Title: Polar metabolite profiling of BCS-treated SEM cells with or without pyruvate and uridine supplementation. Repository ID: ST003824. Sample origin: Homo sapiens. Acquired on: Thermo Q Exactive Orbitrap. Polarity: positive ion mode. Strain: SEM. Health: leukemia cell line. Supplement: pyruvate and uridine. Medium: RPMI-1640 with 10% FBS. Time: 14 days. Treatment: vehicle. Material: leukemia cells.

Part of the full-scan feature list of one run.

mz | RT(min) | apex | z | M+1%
223.042 | 7.09 | 4.3e4 | - | -
418.959 | 7.11 | 2.6e5 | - | -
140.002 | 7.11 | 1.8e5 | - | -
224.039 | 7.11 | 1.3e5 | - | -
721.500 | 7.11 | 1.3e5 | 1 | 52
440.941 | 7.11 | 1.3e5 | - | -
183.061 | 7.11 | 9.1e4 | - | -
162.008 | 7.11 | 8.2e4 | - | -
157.133 | 7.11 | 7.6e4 | - | -
309.040 | 7.11 | 6.6e4 | - | -
121.062 | 7.11 | 6.4e4 | - | -
396.159 | 7.11 | 6.3e4 | - | -
380.993 | 7.11 | 5.0e4 | - | -
286.248 | 7.11 | 4.8e4 | - | -
162.112 | 7.11 | 4.6e4 | - | -
456.915 | 7.11 | 4.4e4 | - | -
125.107 | 7.11 | 4.4e4 | - | -
181.028 | 7.14 | 2.9e5 | - | -
241.079 | 7.14 | 2.8e5 | - | -
206.077 | 7.14 | 1.3e5 | - | -
120.062 | 7.14 | 1.0e5 | - | -
222.054 | 7.14 | 8.8e4 | - | -
177.087 | 7.14 | 7.1e4 | - | -
142.035 | 7.14 | 5.4e4 | - | -
461.357 | 7.16 | 1.2e5 | 1 | 29
201.159 | 7.16 | 8.9e4 | - | -
299.083 | 7.19 | 4.0e5 | - | -
287.086 | 7.19 | 1.9e5 | - | -
413.139 | 7.19 | 1.8e5 | - | -
230.113 | 7.19 | 1.8e5 | - | -
410.967 | 7.19 | 1.3e5 | - | -
600.072 | 7.19 | 1.2e5 | - | -
184.060 | 7.19 | 1.0e5 | - | -
601.332 | 7.19 | 8.4e4 | - | -
132.095 | 7.19 | 7.0e4 | - | -
315.058 | 7.19 | 6.4e4 | - | -
190.199 | 7.19 | 6.2e4 | - | -
366.073 | 7.19 | 5.9e4 | - | -
133.086 | 7.19 | 5.1e4 | - | -
343.111 | 7.19 | 4.6e4 | - | -
404.959 | 7.21 | 5.8e5 | 1 | 13
139.050 | 7.21 | 5.6e5 | - | -
245.076 | 7.21 | 5.5e5 | - | -
167.081 | 7.21 | 4.7e5 | - | -
259.092 | 7.21 | 3.9e5 | - | -
559.994 | 7.21 | 3.0e5 | - | -
776.958 | 7.21 | 3.0e5 | 1 | 34
157.060 | 7.21 | 2.9e5 | - | -
213.087 | 7.21 | 2.7e5 | - | -
101.107 | 7.21 | 2.4e5 | - | -
164.091 | 7.21 | 2.4e5 | - | -
317.046 | 7.21 | 2.3e5 | - | -
297.068 | 7.21 | 2.2e5 | - | -
172.060 | 7.21 | 1.9e5 | - | -
754.976 | 7.21 | 1.8e5 | - | -
159.185 | 7.21 | 1.8e5 | - | -
205.081 | 7.21 | 1.6e5 | - | -
486.061 | 7.21 | 1.5e5 | - | -
171.076 | 7.21 | 1.5e5 | - | -
201.087 | 7.21 | 1.5e5 | - | -
141.066 | 7.21 | 1.3e5 | - | -
198.087 | 7.21 | 1.3e5 | - | -
280.089 | 7.21 | 1.3e5 | - | -
433.136 | 7.21 | 1.2e5 | - | -
204.043 | 7.21 | 1.2e5 | - | -
279.057 | 7.21 | 1.2e5 | - | -
216.097 | 7.21 | 1.1e5 | - | -
561.991 | 7.21 | 1.1e5 | - | -
228.097 | 7.21 | 1.1e5 | - | -
298.052 | 7.21 | 1.0e5 | - | -
126.055 | 7.21 | 9.9e4 | - | -
149.070 | 7.21 | 9.9e4 | - | -
165.065 | 7.21 | 9.5e4 | - | -
244.081 | 7.21 | 9.0e4 | - | -
358.122 | 7.21 | 8.8e4 | - | -
154.049 | 7.21 | 8.6e4 | - | -
267.108 | 7.21 | 8.3e4 | - | -
353.096 | 7.21 | 8.3e4 | - | -
792.932 | 7.21 | 8.0e4 | - | -
227.102 | 7.21 | 7.2e4 | - | -
140.034 | 7.21 | 6.7e4 | - | -
173.092 | 7.21 | 6.5e4 | - | -
168.076 | 7.21 | 6.2e4 | - | -
288.202 | 7.21 | 5.7e4 | - | -
181.122 | 7.21 | 5.0e4 | - | -
217.081 | 7.24 | 5.4e5 | - | -
276.070 | 7.24 | 4.8e5 | - | -
367.003 | 7.24 | 4.3e5 | 1 | 15
207.062 | 7.24 | 2.7e5 | - | -
261.143 | 7.24 | 2.6e5 | - | -
123.096 | 7.24 | 2.5e5 | - | -
274.079 | 7.24 | 2.4e5 | - | -
325.062 | 7.24 | 2.3e5 | - | -
158.044 | 7.24 | 2.3e5 | - | -
640.030 | 7.24 | 1.9e5 | - | -
653.099 | 7.24 | 1.7e5 | 1 | 37
542.959 | 7.24 | 1.7e5 | - | -
258.107 | 7.24 | 1.7e5 | - | -
346.052 | 7.24 | 1.6e5 | - | -
199.071 | 7.24 | 1.5e5 | - | -
433.106 | 7.24 | 1.2e5 | - | -
162.076 | 7.24 | 1.2e5 | - | -
415.078 | 7.24 | 1.2e5 | - | -
174.076 | 7.24 | 1.1e5 | - | -
481.050 | 7.24 | 1.1e5 | - | -
197.044 | 7.24 | 1.0e5 | - | -
194.048 | 7.24 | 1.0e5 | - | -
377.164 | 7.24 | 1.0e5 | - | -
195.076 | 7.24 | 9.6e4 | - | -
89.059 | 7.24 | 9.0e4 | - | -
271.091 | 7.24 | 8.7e4 | - | -
273.071 | 7.24 | 8.3e4 | - | -
524.041 | 7.24 | 7.7e4 | - | -
76.088 | 7.24 | 7.6e4 | - | -
239.066 | 7.24 | 7.3e4 | - | -
350.058 | 7.24 | 6.9e4 | - | -
187.071 | 7.24 | 6.7e4 | - | -
278.074 | 7.24 | 6.6e4 | - | -
361.122 | 7.24 | 6.5e4 | - | -
172.024 | 7.24 | 6.4e4 | - | -
137.071 | 7.24 | 5.4e4 | - | -
153.065 | 7.24 | 5.2e4 | - | -
383.100 | 7.24 | 4.7e4 | - | -
612.177 | 7.24 | 4.6e4 | - | -
190.107 | 7.26 | 5.6e5 | 1 | 12
116.065 | 7.26 | 5.3e5 | - | -
183.076 | 7.26 | 3.5e5 | - | -
187.107 | 7.26 | 3.1e5 | - | -
320.076 | 7.26 | 2.7e5 | - | -
128.034 | 7.26 | 2.6e5 | - | -
217.117 | 7.26 | 2.4e5 | - | -
116.064 | 7.26 | 2.2e5 | - | -
387.101 | 7.26 | 2.1e5 | - | -
304.065 | 7.26 | 1.9e5 | - | -
324.038 | 7.26 | 1.8e5 | - | -
160.096 | 7.26 | 1.1e5 | - | -
558.929 | 7.26 | 1.1e5 | - | -
304.149 | 7.26 | 8.9e4 | - | -
334.159 | 7.26 | 7.9e4 | - | -
348.992 | 7.26 | 7.8e4 | - | -
146.081 | 7.26 | 7.4e4 | - | -
243.097 | 7.26 | 7.3e4 | - | -
393.148 | 7.26 | 6.3e4 | - | -
277.135 | 7.26 | 5.9e4 | - | -
89.071 | 7.26 | 4.0e4 | - | -
160.133 | 7.29 | 5.8e5 | 1 | 11
270.073 | 7.29 | 2.2e5 | - | -
155.010 | 7.29 | 2.2e5 | - | -
121.087 | 7.29 | 1.2e5 | - | -
127.050 | 7.29 | 1.1e5 | - | -
258.072 | 7.29 | 9.9e4 | - | -
101.071 | 7.29 | 6.8e4 | - | -
176.128 | 7.29 | 6.4e4 | - | -
253.154 | 7.29 | 5.1e4 | - | -
438.376 | 7.29 | 4.5e4 | - | -
169.060 | 7.29 | 4.2e4 | - | -
326.046 | 7.29 | 4.1e4 | - | -
636.036 | 7.31 | 2.3e5 | - | -
122.088 | 7.31 | 1.4e5 | - | -
442.097 | 7.31 | 1.2e5 | - | -
202.070 | 7.31 | 1.1e5 | - | -
354.200 | 7.31 | 9.4e4 | - | -
191.127 | 7.31 | 8.6e4 | - | -
291.081 | 7.31 | 7.7e4 | - | -
196.126 | 7.31 | 7.3e4 | - | -
344.226 | 7.31 | 6.6e4 | - | -
611.178 | 7.31 | 6.1e4 | - | -
215.102 | 7.31 | 6.0e4 | - | -
142.050 | 7.31 | 5.7e4 | - | -
299.117 | 7.31 | 5.7e4 | - | -
400.252 | 7.31 | 5.1e4 | - | -
293.195 | 7.31 | 5.1e4 | - | -
538.162 | 7.31 | 4.0e4 | - | -
152.047 | 7.34 | 5.2e5 | - | -
116.038 | 7.34 | 3.2e5 | - | -
116.105 | 7.34 | 2.3e5 | - | -
121.087 | 7.34 | 1.9e5 | - | -
392.164 | 7.34 | 1.2e5 | - | -
231.133 | 7.34 | 8.4e4 | - | -
452.320 | 7.34 | 8.2e4 | - | -
249.184 | 7.34 | 7.5e4 | - | -
779.510 | 7.34 | 7.5e4 | - | -
175.071 | 7.34 | 7.4e4 | - | -
506.345 | 7.34 | 7.1e4 | - | -
178.159 | 7.34 | 6.9e4 | - | -
498.279 | 7.34 | 6.0e4 | - | -
308.068 | 7.34 | 5.9e4 | - | -
283.131 | 7.34 | 5.4e4 | - | -
302.097 | 7.34 | 5.2e4 | - | -
396.965 | 7.34 | 5.2e4 | - | -
71.085 | 7.34 | 4.5e4 | - | -
327.157 | 7.36 | 2.3e5 | - | -
176.091 | 7.36 | 2.0e5 | - | -
157.097 | 7.36 | 1.9e5 | - | -
174.997 | 7.36 | 1.9e5 | - | -
481.112 | 7.36 | 1.9e5 | - | -
155.045 | 7.36 | 1.5e5 | - | -
244.093 | 7.36 | 1.0e5 | - | -
219.018 | 7.36 | 1.0e5 | - | -
290.268 | 7.36 | 9.6e4 | - | -
190.049 | 7.36 | 8.9e4 | - | -
142.122 | 7.36 | 6.9e4 | - | -
147.091 | 7.36 | 6.1e4 | - | -
98.984 | 7.36 | 5.8e4 | - | -
71.085 | 7.36 | 4.5e4 | - | -
333.171 | 7.36 | 4.2e4 | - | -
130.122 | 7.39 | 1.5e5 | - | -
366.049 | 7.39 | 1.3e5 | - | -
372.137 | 7.39 | 1.1e5 | - | -
213.123 | 7.39 | 1.0e5 | - | -
163.111 | 7.39 | 7.3e4 | - | -
312.113 | 7.39 | 7.1e4 | - | -
403.303 | 7.39 | 6.7e4 | - | -
295.056 | 7.39 | 6.2e4 | - | -
166.086 | 7.39 | 6.1e4 | - | -
297.133 | 7.39 | 5.0e4 | - | -
158.092 | 7.41 | 1.8e5 | - | -
308.132 | 7.41 | 1.7e5 | - | -
321.127 | 7.41 | 1.6e5 | - | -
136.112 | 7.41 | 1.4e5 | - | -
501.388 | 7.41 | 1.0e5 | - | -
778.507 | 7.41 | 1.0e5 | - | -
194.102 | 7.41 | 7.8e4 | - | -
115.094 | 7.41 | 7.6e4 | - | -
323.106 | 7.41 | 7.2e4 | - | -
359.252 | 7.41 | 6.5e4 | - | -
758.211 | 7.41 | 6.1e4 | - | -
283.174 | 7.41 | 5.9e4 | - | -
184.180 | 7.41 | 5.7e4 | - | -
139.075 | 7.41 | 5.7e4 | - | -
279.092 | 7.41 | 5.4e4 | - | -
203.062 | 7.41 | 4.9e4 | - | -
141.091 | 7.41 | 4.7e4 | - | -
253.179 | 7.41 | 4.2e4 | - | -
74.072 | 7.41 | 4.2e4 | - | -
146.117 | 7.44 | 2.0e5 | - | -
100.075 | 7.44 | 1.1e5 | - | -
152.016 | 7.44 | 8.7e4 | - | -
138.091 | 7.44 | 7.2e4 | - | -
227.054 | 7.44 | 7.2e4 | - | -
184.112 | 7.44 | 7.0e4 | - | -
164.143 | 7.44 | 7.0e4 | - | -
137.071 | 7.44 | 6.6e4 | - | -
499.065 | 7.44 | 6.4e4 | - | -
136.105 | 7.44 | 6.3e4 | - | -
242.157 | 7.46 | 5.3e4 | - | -
185.117 | 7.46 | 4.0e4 | - | -
203.138 | 7.49 | 2.2e5 | - | -
131.162 | 7.49 | 1.0e5 | - | -
250.999 | 7.49 | 5.7e4 | - | -
285.057 | 7.51 | 4.7e5 | 1 | 13
246.060 | 7.51 | 1.4e5 | - | -
319.062 | 7.51 | 9.3e4 | - | -
169.122 | 7.51 | 4.7e4 | - | -
230.065 | 7.54 | 5.0e5 | - | -
115.039 | 7.54 | 1.6e5 | - | -
301.030 | 7.54 | 9.6e4 | - | -
456.160 | 7.54 | 9.3e4 | - | -
367.047 | 7.54 | 8.5e4 | - | -
326.252 | 7.54 | 5.7e4 | - | -
228.232 | 7.54 | 5.4e4 | - | -
431.381 | 7.54 | 5.3e4 | - | -
241.154 | 7.56 | 4.5e5 | - | -
217.081 | 7.56 | 4.5e5 | - | -
239.148 | 7.56 | 4.4e5 | - | -
221.112 | 7.56 | 4.1e5 | - | -
132.102 | 7.56 | 4.0e5 | - | -
294.053 | 7.56 | 3.9e5 | - | -
139.119 | 7.56 | 3.3e5 | - | -
219.097 | 7.56 | 3.3e5 | - | -
282.082 | 7.56 | 2.8e5 | - | -
201.086 | 7.56 | 2.7e5 | - | -
303.081 | 7.56 | 2.5e5 | - | -
124.087 | 7.56 | 2.4e5 | - | -
167.081 | 7.56 | 2.2e5 | - | -
176.139 | 7.56 | 2.1e5 | - | -
192.097 | 7.56 | 1.9e5 | - | -
229.081 | 7.56 | 1.6e5 | - | -
138.048 | 7.56 | 1.3e5 | - | -
630.043 | 7.56 | 1.3e5 | - | -
202.180 | 7.56 | 1.3e5 | - | -
157.169 | 7.56 | 1.2e5 | - | -
214.180 | 7.56 | 1.2e5 | - | -
143.081 | 7.56 | 1.2e5 | - | -
256.175 | 7.56 | 1.2e5 | - | -
132.065 | 7.56 | 1.1e5 | - | -
457.302 | 7.56 | 1.1e5 | - | -
91.054 | 7.56 | 1.0e5 | - | -
210.100 | 7.56 | 9.7e4 | - | -
295.210 | 7.56 | 9.6e4 | - | -
87.104 | 7.56 | 9.3e4 | - | -
184.108 | 7.56 | 9.1e4 | - | -
127.061 | 7.56 | 8.9e4 | - | -
384.293 | 7.56 | 8.7e4 | - | -
141.066 | 7.56 | 8.4e4 | - | -
204.123 | 7.56 | 8.3e4 | - | -
261.060 | 7.56 | 8.1e4 | - | -
202.118 | 7.56 | 7.5e4 | - | -
101.070 | 7.56 | 7.1e4 | - | -
187.071 | 7.56 | 6.7e4 | - | -
388.252 | 7.56 | 6.6e4 | - | -
198.076 | 7.56 | 6.5e4 | - | -
310.109 | 7.56 | 6.4e4 | - | -
198.185 | 7.56 | 6.1e4 | - | -
248.169 | 7.56 | 6.0e4 | - | -
188.091 | 7.56 | 5.9e4 | - | -
193.133 | 7.56 | 5.6e4 | - | -
445.381 | 7.56 | 5.6e4 | - | -
142.086 | 7.56 | 5.5e4 | - | -
681.475 | 7.56 | 5.3e4 | - | -
153.065 | 7.56 | 5.2e4 | - | -
328.107 | 7.56 | 5.1e4 | - | -
193.158 | 7.56 | 5.0e4 | - | -
137.096 | 7.56 | 4.9e4 | - | -
230.138 | 7.56 | 4.9e4 | - | -
192.095 | 7.56 | 4.7e4 | - | -
230.174 | 7.56 | 4.7e4 | - | -
245.193 | 7.56 | 4.6e4 | - | -
814.927 | 7.59 | 6.0e5 | 1 | 35
147.044 | 7.59 | 5.8e5 | - | -
119.049 | 7.59 | 5.8e5 | - | -
173.081 | 7.59 | 5.2e5 | - | -
434.933 | 7.59 | 3.8e5 | - | -
189.123 | 7.59 | 3.6e5 | - | -
192.101 | 7.59 | 1.9e5 | - | -
129.091 | 7.59 | 1.7e5 | - | -
836.904 | 7.59 | 1.5e5 | - | -
150.076 | 7.59 | 1.1e5 | - | -
262.091 | 7.59 | 9.6e4 | - | -
192.120 | 7.59 | 8.1e4 | - | -
190.101 | 7.59 | 8.1e4 | - | -
440.941 | 7.59 | 7.6e4 | - | -
192.087 | 7.59 | 7.3e4 | - | -
211.169 | 7.59 | 7.1e4 | - | -
137.059 | 7.59 | 6.3e4 | - | -
121.065 | 7.59 | 5.9e4 | - | -
166.097 | 7.59 | 5.6e4 | - | -
126.072 | 7.59 | 5.5e4 | - | -
684.194 | 7.59 | 5.3e4 | - | -
279.070 | 7.59 | 5.1e4 | - | -
257.089 | 7.59 | 4.9e4 | - | -
237.195 | 7.59 | 4.5e4 | - | -
260.075 | 7.59 | 4.5e4 | - | -
95.049 | 7.59 | 4.4e4 | - | -
444.147 | 7.61 | 6.1e5 | 1 | 19
122.096 | 7.61 | 4.5e5 | - | -
399.144 | 7.61 | 4.5e5 | - | -
144.096 | 7.61 | 3.8e5 | - | -
389.117 | 7.61 | 2.2e5 | 1 | 25
194.112 | 7.61 | 1.9e5 | - | -
129.064 | 7.61 | 1.4e5 | - | -
118.065 | 7.61 | 1.2e5 | - | -
182.090 | 7.61 | 1.2e5 | - | -
191.111 | 7.61 | 9.7e4 | - | -
453.172 | 7.61 | 9.3e4 | - | -
114.072 | 7.61 | 7.6e4 | - | -
98.077 | 7.61 | 7.3e4 | - | -
208.103 | 7.61 | 6.1e4 | - | -
184.071 | 7.61 | 5.9e4 | - | -
316.062 | 7.61 | 5.5e4 | - | -
207.158 | 7.61 | 5.1e4 | - | -
348.102 | 7.61 | 4.8e4 | - | -
231.068 | 7.61 | 4.7e4 | - | -
126.055 | 7.61 | 4.7e4 | - | -
115.075 | 7.61 | 4.4e4 | - | -
122.081 | 7.64 | 4.6e5 | - | -
212.102 | 7.64 | 3.0e5 | - | -
382.132 | 7.64 | 1.3e5 | - | -
155.070 | 7.64 | 9.9e4 | - | -
182.088 | 7.64 | 9.4e4 | - | -
680.472 | 7.64 | 9.2e4 | - | -
440.102 | 7.64 | 7.7e4 | - | -
79.021 | 7.64 | 6.6e4 | - | -
383.149 | 7.64 | 6.0e4 | - | -
428.091 | 7.64 | 5.2e4 | - | -
430.238 | 7.64 | 4.9e4 | - | -
366.137 | 7.64 | 4.5e4 | - | -
192.122 | 7.64 | 4.3e4 | - | -
327.077 | 7.64 | 4.1e4 | - | -
75.055 | 7.64 | 3.9e4 | - | -
201.050 | 7.66 | 3.4e5 | - | -
252.107 | 7.66 | 2.1e5 | - | -
223.032 | 7.66 | 8.0e4 | - | -
170.128 | 7.69 | 3.6e5 | 1 | 10
786.156 | 7.69 | 2.1e5 | 1 | 34
189.087 | 7.69 | 2.0e5 | - | -
177.159 | 7.69 | 1.9e5 | - | -
171.076 | 7.69 | 1.2e5 | - | -
162.039 | 7.69 | 4.4e4 | - | -
208.169 | 7.69 | 4.0e4 | - | -
206.102 | 7.71 | 2.8e5 | - | -
229.154 | 7.71 | 1.2e5 | - | -
156.138 | 7.71 | 4.3e4 | - | -
195.138 | 7.71 | 4.0e4 | - | -
257.026 | 7.74 | 8.3e4 | - | -
152.056 | 7.76 | 1.4e5 | - | -
327.102 | 7.79 | 1.8e5 | - | -
430.089 | 7.81 | 2.3e5 | 1 | 26
161.092 | 7.81 | 5.2e4 | - | -
126.055 | 7.81 | 4.3e4 | - | -
